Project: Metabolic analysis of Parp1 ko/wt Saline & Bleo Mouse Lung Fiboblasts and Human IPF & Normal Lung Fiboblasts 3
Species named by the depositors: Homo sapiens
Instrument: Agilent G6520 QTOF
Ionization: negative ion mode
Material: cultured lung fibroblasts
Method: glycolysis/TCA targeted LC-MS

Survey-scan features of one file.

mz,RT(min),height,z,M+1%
116.073,4.63,5.3e2,-,-
357.930,4.67,1.1e3,-,-
840.001,4.67,7.5e2,-,-
152.931,4.67,7.4e2,-,-
481.964,4.67,7.3e2,-,-
305.244,4.67,6.8e2,-,-
968.997,4.67,6.5e2,-,-
417.077,4.67,6.4e2,-,-
242.177,4.67,6.3e2,-,-
882.992,4.67,5.3e2,-,-
345.010,4.67,5.3e2,-,-
151.051,4.68,8.3e2,-,-
262.064,4.68,6.7e2,-,-
269.239,4.72,6.8e2,-,-
195.811,4.73,5.8e2,-,-
792.575,4.73,5.5e2,-,-
240.056,4.75,5.3e2,-,-
150.932,4.77,9.6e2,-,-
137.890,4.77,8.5e2,-,-
345.086,4.77,6.8e2,-,-
265.147,4.77,6.5e2,-,-
211.061,4.77,5.6e2,-,-
345.006,4.77,5.3e2,-,-
347.009,4.78,6.5e2,-,-
469.942,4.78,5.9e2,-,-
156.988,4.78,5.5e2,-,-
314.080,4.80,5.8e2,-,-
269.245,4.82,7.5e2,-,-
725.505,4.83,8.6e2,-,-
149.009,4.83,6.0e2,-,-
228.201,4.85,7.0e2,-,-
156.991,4.85,6.1e2,-,-
180.999,4.86,5.3e2,-,-
262.059,4.88,6.8e2,-,-
388.815,4.88,5.4e2,-,-
208.936,4.90,7.1e2,-,-
209.071,4.90,6.8e2,-,-
187.097,4.90,6.0e2,-,-
303.230,4.91,7.1e2,-,-
340.995,4.91,6.0e2,-,-
138.020,4.91,5.6e2,-,-
593.973,4.91,5.1e2,-,-
282.248,4.91,4.9e2,-,-
276.051,4.93,6.4e2,-,-
195.808,4.93,5.9e2,-,-
866.008,4.93,5.8e2,-,-
158.126,4.93,5.2e2,-,-
195.904,4.93,5.0e2,-,-
242.174,4.95,6.8e2,-,-
192.957,4.95,6.0e2,-,-
724.983,4.95,5.4e2,-,-
151.052,4.95,5.2e2,-,-
201.040,4.95,5.0e2,-,-
305.019,4.96,9.0e2,-,-
250.040,4.96,7.6e2,-,-
240.060,4.96,6.8e2,-,-
329.093,4.96,5.8e2,-,-
241.055,4.96,5.4e2,-,-
235.178,5.00,9.4e2,-,-
297.044,5.00,9.1e2,-,-
213.186,5.00,8.1e2,-,-
711.476,5.00,5.2e2,-,-
211.066,5.03,7.6e2,-,-
314.076,5.05,5.3e2,-,-
118.968,5.05,5.1e2,-,-
724.495,5.06,5.6e2,-,-
171.102,5.08,1.0e3,-,-
897.014,5.08,7.7e2,-,-
151.049,5.10,6.7e2,-,-
316.062,5.10,5.6e2,-,-
137.892,5.11,9.5e2,-,-
297.050,5.11,7.3e2,-,-
209.068,5.11,7.0e2,-,-
142.021,5.11,6.4e2,-,-
258.917,5.11,5.5e2,-,-
924.044,5.11,5.0e2,-,-
960.971,5.11,4.9e2,-,-
249.975,5.13,5.5e2,-,-
999.014,5.13,5.4e2,-,-
262.060,5.15,6.8e2,-,-
116.073,5.15,5.6e2,-,-
94.923,5.15,5.0e2,-,-
299.009,5.18,7.5e2,-,-
137.890,5.20,8.7e2,-,-
969.004,5.21,5.9e2,-,-
345.009,5.23,6.4e2,-,-
213.182,5.23,6.1e2,-,-
357.933,5.23,5.7e2,-,-
277.044,5.25,5.2e2,-,-
299.202,5.26,4.9e2,-,-
130.991,5.28,5.1e2,-,-
828.984,5.30,1.1e3,-,-
999.019,5.30,1.1e3,-,-
593.976,5.30,9.2e2,-,-
262.065,5.30,8.8e2,-,-
481.960,5.30,8.7e2,-,-
469.942,5.30,7.6e2,-,-
840.006,5.30,6.8e2,-,-
707.995,5.30,6.5e2,-,-
503.962,5.30,5.2e2,-,-
